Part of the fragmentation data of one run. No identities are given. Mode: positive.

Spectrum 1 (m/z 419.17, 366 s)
419.165 = 100 / 403.176 = 10 / 401.195 = 7 / 401.154 = 13 / 385.161 = 7 / 375.177 = 7 / 355.152 = 8 / 343.151 = 7 / 267.136 = 8 / 216.174 = 8 / 187.111 = 7 / 185.095 = 7 / 175.075 = 9 / 159.080 = 8 / 137.059 = 7 / 135.080 = 8 / 133.101 = 8 / 131.085 = 7 / 123.080 = 8 / 119.085 = 10 / 109.064 = 10 / 107.085 = 8 / 105.070 = 7 / 99.044 = 7 / 97.064 = 7 / 95.049 = 9 / 93.070 = 8 / 83.049 = 9

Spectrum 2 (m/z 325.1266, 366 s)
325.125 = 100 / 309.169 = 11 / 309.132 = 22 / 308.153 = 14 / 307.153 = 17 / 291.158 = 12 / 291.122 = 24 / 285.065 = 14 / 263.127 = 13 / 247.133 = 12 / 245.117 = 12 / 219.137 = 12 / 215.108 = 10 / 201.127 = 11 / 191.107 = 12 / 187.112 = 11 / 177.091 = 10 / 175.112 = 10 / 173.132 = 11 / 173.097 = 12 / 161.096 = 12 / 159.117 = 13 / 149.096 = 13 / 147.080 = 10 / 145.101 = 12 / 135.080 = 10 / 123.081 = 11 / 119.086 = 14

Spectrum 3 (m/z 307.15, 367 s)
307.152 = 100 / 290.141 = 15 / 289.143 = 22 / 271.134 = 12 / 262.146 = 12 / 261.148 = 16 / 258.113 = 11 / 247.133 = 12 / 243.138 = 23 / 240.196 = 11 / 229.122 = 15 / 215.143 = 10 / 201.127 = 14 / 187.112 = 11 / 173.132 = 11 / 173.096 = 14 / 161.096 = 11 / 159.117 = 12 / 157.101 = 12 / 145.101 = 13 / 135.080 = 11 / 134.096 = 12 / 133.101 = 11 / 123.081 = 10 / 119.085 = 12 / 109.065 = 11 / 107.085 = 13 / 101.060 = 12

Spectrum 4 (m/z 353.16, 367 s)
353.158 = 100 / 337.164 = 62 / 337.127 = 24 / 335.148 = 41 / 319.154 = 61 / 317.138 = 22 / 307.154 = 23 / 301.143 = 30 / 291.158 = 34 / 289.143 = 31 / 275.128 = 23 / 273.148 = 34 / 271.132 = 23 / 229.123 = 26 / 189.091 = 22 / 175.097 = 23 / 173.096 = 24 / 171.117 = 27 / 163.133 = 30 / 159.117 = 23 / 145.101 = 27 / 143.070 = 53 / 113.060 = 24 / 107.085 = 24 / 101.060 = 22 / 99.044 = 50 / 85.029 = 29 / 83.049 = 27

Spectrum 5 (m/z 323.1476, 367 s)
323.147 = 100 / 307.153 = 18 / 305.175 = 18 / 305.138 = 32 / 289.142 = 21 / 287.163 = 20 / 287.128 = 22 / 277.143 = 19 / 261.149 = 18 / 259.132 = 25 / 245.116 = 18 / 231.138 = 24 / 217.122 = 19 / 199.111 = 16 / 189.091 = 15 / 175.112 = 15 / 173.132 = 18 / 171.116 = 17 / 161.096 = 16 / 159.117 = 18 / 157.101 = 16 / 145.101 = 17 / 133.101 = 19 / 131.070 = 22 / 115.076 = 15 / 109.065 = 16 / 101.060 = 24 / 83.049 = 15

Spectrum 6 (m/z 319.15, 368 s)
319.153 = 100 / 302.176 = 13 / 302.141 = 12 / 301.181 = 11 / 301.143 = 27 / 283.168 = 13 / 273.148 = 27 / 255.138 = 21 / 243.122 = 28 / 227.144 = 15 / 213.128 = 19 / 199.112 = 12 / 185.132 = 16 / 173.096 = 14 / 171.116 = 16 / 169.101 = 12 / 159.117 = 15 / 157.101 = 17 / 147.081 = 11 / 145.101 = 16 / 135.080 = 12 / 133.101 = 13 / 131.085 = 11 / 119.086 = 17 / 109.065 = 15 / 107.086 = 13 / 93.070 = 12 / 81.070 = 15

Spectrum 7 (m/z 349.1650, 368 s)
349.163 = 100 / 333.169 = 17 / 332.152 = 21 / 331.191 = 11 / 331.154 = 27 / 315.159 = 18 / 313.143 = 13 / 303.159 = 18 / 287.164 = 11 / 285.148 = 24 / 269.154 = 14 / 257.153 = 15 / 243.138 = 17 / 229.122 = 15 / 225.127 = 13 / 215.107 = 13 / 201.091 = 14 / 197.133 = 11 / 183.117 = 11 / 171.116 = 15 / 157.101 = 15 / 151.076 = 12 / 145.101 = 15 / 133.101 = 11 / 107.086 = 11 / 95.086 = 12 / 95.049 = 11 / 93.070 = 11

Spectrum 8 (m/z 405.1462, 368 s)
405.151 = 100 / 389.159 = 13 / 387.182 = 14 / 387.140 = 9 / 371.148 = 8 / 369.170 = 8 / 359.149 = 9 / 341.175 = 10 / 327.158 = 9 / 281.154 = 10 / 216.175 = 18 / 215.106 = 9 / 201.091 = 11 / 189.091 = 8 / 187.112 = 9 / 161.096 = 9 / 157.101 = 11 / 133.101 = 9 / 131.085 = 8 / 123.080 = 8 / 119.086 = 10 / 109.065 = 9 / 107.085 = 8 / 105.070 = 9 / 95.049 = 10 / 93.070 = 12 / 91.054 = 9 / 81.070 = 9

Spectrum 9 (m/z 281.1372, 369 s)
281.136 = 100 / 265.143 = 37 / 264.160 = 27 / 263.127 = 30 / 249.111 = 21 / 247.133 = 30 / 245.117 = 19 / 235.132 = 32 / 222.151 = 26 / 221.115 = 25 / 219.138 = 25 / 217.122 = 31 / 203.107 = 31 / 189.128 = 19 / 175.112 = 37 / 163.075 = 19 / 161.096 = 32 / 159.117 = 22 / 147.117 = 19 / 147.080 = 26 / 135.081 = 21 / 133.101 = 28 / 121.101 = 19 / 121.065 = 19 / 119.086 = 24 / 109.065 = 23 / 107.086 = 27 / 105.070 = 18

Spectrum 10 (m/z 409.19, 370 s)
393.194 = 46 / 393.150 = 100 / 392.174 = 44 / 391.175 = 68 / 375.186 = 66 / 375.140 = 99 / 373.164 = 57 / 357.170 = 63 / 347.181 = 53 / 347.151 = 68 / 329.175 = 52 / 329.138 = 62 / 327.159 = 46 / 299.164 = 45 / 285.148 = 59 / 283.169 = 42 / 271.133 = 47 / 257.153 = 42 / 229.122 = 50 / 189.090 = 49 / 173.096 = 46 / 157.101 = 47 / 135.081 = 49 / 133.101 = 43 / 119.086 = 59 / 109.065 = 44 / 95.085 = 47 / 93.070 = 43

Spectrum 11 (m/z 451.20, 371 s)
451.201 = 100 / 447.350 = 27 / 435.164 = 18 / 434.186 = 17 / 417.193 = 24 / 415.175 = 16 / 399.180 = 19 / 389.159 = 18 / 387.180 = 19 / 371.186 = 19 / 371.148 = 17 / 353.174 = 19 / 345.169 = 16 / 267.138 = 19 / 203.106 = 19 / 187.112 = 16 / 179.107 = 17 / 161.096 = 16 / 157.101 = 16 / 147.080 = 16 / 145.101 = 18 / 135.080 = 22 / 133.101 = 16 / 121.065 = 17 / 109.065 = 18 / 107.085 = 17 / 105.070 = 18 / 95.049 = 24

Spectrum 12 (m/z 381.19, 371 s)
381.189 = 100 / 365.160 = 72 / 364.183 = 29 / 363.180 = 38 / 347.187 = 30 / 347.149 = 81 / 335.149 = 29 / 329.137 = 33 / 319.154 = 58 / 317.174 = 31 / 303.159 = 32 / 301.143 = 59 / 287.127 = 34 / 273.148 = 37 / 257.115 = 36 / 215.128 = 38 / 215.107 = 28 / 201.091 = 29 / 199.112 = 32 / 197.132 = 29 / 187.112 = 30 / 173.096 = 30 / 171.116 = 37 / 161.096 = 33 / 157.101 = 29 / 145.101 = 33 / 119.085 = 32 / 109.065 = 29

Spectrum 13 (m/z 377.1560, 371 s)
377.157 = 100 / 361.164 = 18 / 360.183 = 8 / 360.147 = 9 / 359.186 = 8 / 359.149 = 18 / 343.154 = 10 / 331.154 = 14 / 315.157 = 14 / 313.143 = 15 / 299.163 = 9 / 285.149 = 9 / 271.133 = 10 / 269.155 = 10 / 253.123 = 10 / 199.112 = 8 / 167.143 = 9 / 157.101 = 8 / 145.101 = 8 / 135.080 = 11 / 133.101 = 8 / 129.055 = 15 / 119.086 = 11 / 111.044 = 11 / 109.065 = 10 / 107.086 = 9 / 93.070 = 9 / 83.049 = 11

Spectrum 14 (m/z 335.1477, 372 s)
335.147 = 100 / 319.154 = 17 / 318.174 = 15 / 318.137 = 11 / 317.175 = 19 / 317.138 = 29 / 299.164 = 12 / 290.144 = 12 / 289.179 = 11 / 289.143 = 32 / 271.170 = 14 / 271.133 = 26 / 257.153 = 12 / 243.138 = 22 / 229.122 = 15 / 227.142 = 13 / 215.106 = 16 / 197.132 = 11 / 187.112 = 17 / 185.132 = 12 / 183.116 = 12 / 173.096 = 12 / 159.117 = 12 / 145.101 = 15 / 133.101 = 11 / 119.085 = 13 / 107.085 = 12 / 105.070 = 11

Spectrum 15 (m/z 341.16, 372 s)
341.164 = 78 / 325.164 = 69 / 323.149 = 36 / 307.153 = 100 / 289.143 = 56 / 279.159 = 61 / 265.143 = 44 / 263.128 = 40 / 261.148 = 70 / 247.133 = 41 / 219.138 = 39 / 217.122 = 62 / 203.107 = 49 / 191.107 = 46 / 187.112 = 39 / 177.091 = 38 / 175.111 = 39 / 165.091 = 39 / 161.096 = 49 / 157.102 = 42 / 133.101 = 36 / 123.080 = 38 / 119.086 = 51 / 109.065 = 37 / 107.086 = 43 / 95.086 = 40 / 83.049 = 36 / 81.070 = 47

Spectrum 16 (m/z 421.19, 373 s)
421.189 = 100 / 405.192 = 13 / 405.151 = 11 / 404.176 = 11 / 403.176 = 14 / 387.185 = 16 / 387.140 = 15 / 359.149 = 14 / 357.171 = 13 / 341.175 = 16 / 339.160 = 10 / 325.144 = 11 / 297.149 = 11 / 295.169 = 10 / 255.139 = 11 / 241.122 = 11 / 199.112 = 14 / 183.117 = 12 / 161.096 = 11 / 135.080 = 12 / 133.101 = 10 / 121.101 = 10 / 119.086 = 13 / 109.065 = 11 / 107.086 = 12 / 95.049 = 10 / 93.070 = 11 / 83.049 = 10

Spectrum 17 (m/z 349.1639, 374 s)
349.163 = 100 / 333.170 = 21 / 333.133 = 14 / 332.153 = 18 / 331.191 = 18 / 331.154 = 42 / 315.158 = 20 / 313.143 = 19 / 303.159 = 25 / 287.163 = 15 / 285.148 = 30 / 271.133 = 18 / 267.138 = 16 / 257.153 = 20 / 243.139 = 15 / 229.123 = 15 / 203.107 = 13 / 201.127 = 13 / 187.112 = 18 / 183.117 = 15 / 171.116 = 19 / 159.080 = 13 / 157.101 = 16 / 145.101 = 12 / 123.080 = 15 / 119.086 = 13 / 107.086 = 14 / 105.070 = 14

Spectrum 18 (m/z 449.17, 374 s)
449.175 = 100 / 447.348 = 18 / 433.188 = 21 / 431.170 = 15 / 417.152 = 15 / 415.176 = 16 / 403.177 = 12 / 387.179 = 14 / 369.169 = 14 / 201.091 = 14 / 187.112 = 13 / 173.096 = 12 / 169.101 = 14 / 161.097 = 13 / 159.081 = 14 / 157.101 = 14 / 149.096 = 12 / 147.081 = 17 / 145.101 = 12 / 143.086 = 14 / 121.101 = 14 / 121.065 = 14 / 109.065 = 13 / 107.086 = 14 / 95.086 = 13 / 95.049 = 16 / 93.070 = 15 / 83.049 = 13

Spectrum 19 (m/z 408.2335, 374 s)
408.231 = 100 / 391.177 = 7 / 373.165 = 6 / 363.184 = 3 / 355.156 = 3 / 345.171 = 5 / 331.155 = 3 / 327.159 = 5 / 313.144 = 4 / 281.154 = 3 / 216.175 = 6 / 173.096 = 3 / 171.116 = 3 / 161.096 = 3 / 159.117 = 3 / 157.101 = 3 / 154.086 = 3 / 145.101 = 3 / 133.101 = 4 / 131.086 = 3 / 119.086 = 3 / 107.086 = 3 / 105.070 = 3 / 95.085 = 3 / 95.049 = 3 / 93.070 = 3 / 91.054 = 4 / 81.070 = 3

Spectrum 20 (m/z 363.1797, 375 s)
363.180 = 100 / 347.149 = 22 / 346.169 = 15 / 345.169 = 28 / 345.133 = 22 / 329.138 = 14 / 327.159 = 15 / 317.175 = 18 / 317.138 = 24 / 301.143 = 17 / 299.164 = 23 / 299.128 = 13 / 281.153 = 13 / 257.118 = 15 / 243.138 = 14 / 239.143 = 14 / 229.123 = 15 / 211.148 = 13 / 199.111 = 13 / 173.096 = 15 / 171.116 = 16 / 145.101 = 15 / 135.080 = 14 / 121.101 = 13 / 119.086 = 14 / 107.086 = 16 / 105.070 = 14 / 87.044 = 18

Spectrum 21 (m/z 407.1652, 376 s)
407.167 = 100 / 391.179 = 26 / 390.197 = 13 / 389.196 = 15 / 389.154 = 22 / 373.163 = 23 / 371.190 = 17 / 363.180 = 13 / 345.170 = 31 / 343.155 = 21 / 327.159 = 20 / 315.158 = 15 / 297.148 = 17 / 283.133 = 14 / 255.138 = 15 / 241.123 = 13 / 216.176 = 14 / 189.091 = 14 / 171.117 = 14 / 157.102 = 16 / 145.101 = 16 / 135.081 = 17 / 133.101 = 13 / 119.086 = 15 / 107.086 = 14 / 95.049 = 14 / 93.070 = 17 / 81.070 = 14

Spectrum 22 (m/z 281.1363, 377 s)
281.136 = 100 / 265.142 = 53 / 263.127 = 35 / 249.111 = 22 / 247.133 = 20 / 235.133 = 38 / 221.117 = 25 / 219.138 = 24 / 217.123 = 30 / 205.122 = 23 / 203.107 = 24 / 189.127 = 24 / 175.112 = 26 / 161.096 = 21 / 159.117 = 21 / 149.096 = 27 / 147.117 = 23 / 147.080 = 24 / 135.081 = 22 / 133.101 = 36 / 123.081 = 19 / 121.101 = 20 / 119.086 = 31 / 109.065 = 24 / 107.086 = 33 / 101.060 = 21 / 93.070 = 28 / 87.044 = 27

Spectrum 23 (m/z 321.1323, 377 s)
321.131 = 100 / 304.156 = 21 / 303.159 = 30 / 303.121 = 17 / 285.148 = 17 / 275.163 = 19 / 275.129 = 15 / 257.154 = 22 / 229.122 = 18 / 217.123 = 13 / 215.143 = 19 / 215.107 = 13 / 201.129 = 15 / 201.093 = 17 / 197.132 = 14 / 175.112 = 16 / 173.133 = 14 / 173.096 = 13 / 171.117 = 14 / 159.117 = 14 / 159.081 = 14 / 157.101 = 14 / 145.101 = 13 / 133.101 = 14 / 131.086 = 15 / 121.101 = 13 / 119.085 = 20 / 107.086 = 19

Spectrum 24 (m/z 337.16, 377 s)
337.163 = 100 / 321.170 = 24 / 321.133 = 23 / 320.155 = 28 / 319.154 = 37 / 315.117 = 32 / 303.159 = 25 / 301.143 = 23 / 291.159 = 20 / 275.162 = 18 / 275.128 = 17 / 273.149 = 31 / 259.133 = 20 / 257.154 = 20 / 245.154 = 22 / 231.138 = 22 / 217.122 = 22 / 213.128 = 18 / 189.091 = 17 / 185.133 = 19 / 175.112 = 17 / 173.096 = 19 / 171.117 = 16 / 161.096 = 17 / 145.101 = 17 / 119.086 = 18 / 107.086 = 20 / 95.049 = 16

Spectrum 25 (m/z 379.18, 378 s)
363.182 = 100 / 363.144 = 76 / 362.162 = 61 / 361.165 = 99 / 345.171 = 81 / 345.133 = 51 / 343.154 = 66 / 333.171 = 46 / 327.157 = 45 / 317.174 = 76 / 315.159 = 86 / 301.143 = 56 / 299.164 = 76 / 297.148 = 60 / 287.164 = 43 / 255.138 = 62 / 241.122 = 57 / 199.112 = 50 / 175.112 = 43 / 173.096 = 45 / 171.117 = 62 / 161.097 = 46 / 159.117 = 54 / 157.101 = 51 / 145.101 = 43 / 123.081 = 46 / 107.085 = 42 / 95.049 = 44

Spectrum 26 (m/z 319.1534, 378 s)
319.153 = 100 / 302.143 = 9 / 301.179 = 11 / 301.143 = 18 / 301.107 = 8 / 283.168 = 8 / 274.147 = 9 / 273.149 = 19 / 259.132 = 8 / 255.138 = 16 / 245.153 = 8 / 227.143 = 11 / 213.127 = 12 / 199.111 = 10 / 185.132 = 9 / 173.132 = 8 / 171.116 = 12 / 169.102 = 9 / 159.117 = 9 / 157.101 = 9 / 145.101 = 16 / 123.081 = 9 / 121.101 = 9 / 121.065 = 8 / 119.085 = 9 / 107.086 = 9 / 95.085 = 9 / 93.070 = 10

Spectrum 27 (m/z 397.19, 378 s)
381.191 = 43 / 381.149 = 79 / 363.183 = 91 / 363.142 = 100 / 361.164 = 47 / 345.170 = 84 / 345.132 = 48 / 335.185 = 42 / 335.148 = 69 / 321.133 = 42 / 319.153 = 47 / 317.175 = 70 / 317.138 = 76 / 303.158 = 41 / 299.163 = 50 / 289.142 = 45 / 215.107 = 49 / 199.111 = 47 / 189.091 = 48 / 175.112 = 48 / 165.091 = 42 / 147.080 = 43 / 135.080 = 43 / 119.086 = 52 / 109.065 = 58 / 107.085 = 46 / 95.049 = 41 / 93.070 = 42

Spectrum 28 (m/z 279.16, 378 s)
279.158 = 100 / 261.149 = 49 / 261.112 = 27 / 248.129 = 28 / 243.137 = 25 / 233.153 = 29 / 233.116 = 39 / 219.139 = 30 / 219.102 = 39 / 215.143 = 30 / 215.107 = 24 / 205.123 = 28 / 201.128 = 36 / 201.091 = 26 / 191.107 = 32 / 187.112 = 34 / 173.133 = 25 / 173.096 = 50 / 159.117 = 32 / 157.101 = 30 / 145.101 = 37 / 133.101 = 25 / 131.085 = 28 / 121.101 = 24 / 119.086 = 45 / 107.085 = 26 / 105.070 = 27 / 81.070 = 29

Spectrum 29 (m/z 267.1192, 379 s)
267.120 = 100 / 251.128 = 9 / 250.145 = 8 / 249.148 = 17 / 249.112 = 7 / 233.118 = 7 / 231.138 = 7 / 221.116 = 8 / 207.101 = 7 / 203.143 = 7 / 203.107 = 7 / 193.086 = 7 / 191.107 = 7 / 189.127 = 11 / 189.091 = 11 / 161.096 = 10 / 151.076 = 13 / 147.117 = 11 / 147.081 = 10 / 133.101 = 10 / 121.101 = 8 / 119.085 = 9 / 109.065 = 8 / 107.086 = 10 / 105.070 = 10 / 95.085 = 7 / 93.070 = 7 / 81.070 = 7

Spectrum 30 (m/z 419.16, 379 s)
419.165 = 100 / 401.155 = 17 / 387.141 = 8 / 385.162 = 11 / 357.166 = 12 / 355.152 = 13 / 313.140 = 8 / 309.145 = 8 / 227.106 = 8 / 210.150 = 14 / 197.132 = 8 / 182.153 = 8 / 171.116 = 11 / 159.080 = 9 / 157.101 = 8 / 145.100 = 11 / 135.080 = 11 / 133.101 = 8 / 123.079 = 8 / 121.064 = 8 / 119.085 = 11 / 109.065 = 12 / 107.085 = 10 / 105.069 = 10 / 100.112 = 10 / 95.085 = 8 / 95.049 = 11 / 93.069 = 9

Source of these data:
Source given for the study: environmental samples
Acquired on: Q Exactive
Preparation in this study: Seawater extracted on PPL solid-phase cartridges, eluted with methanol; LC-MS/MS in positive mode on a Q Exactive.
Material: seawater dissolved organic matter
Extract: PPL solid-phase extraction
Method: positive mode
Data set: Marine DOM Hawaii K-Bay Survey
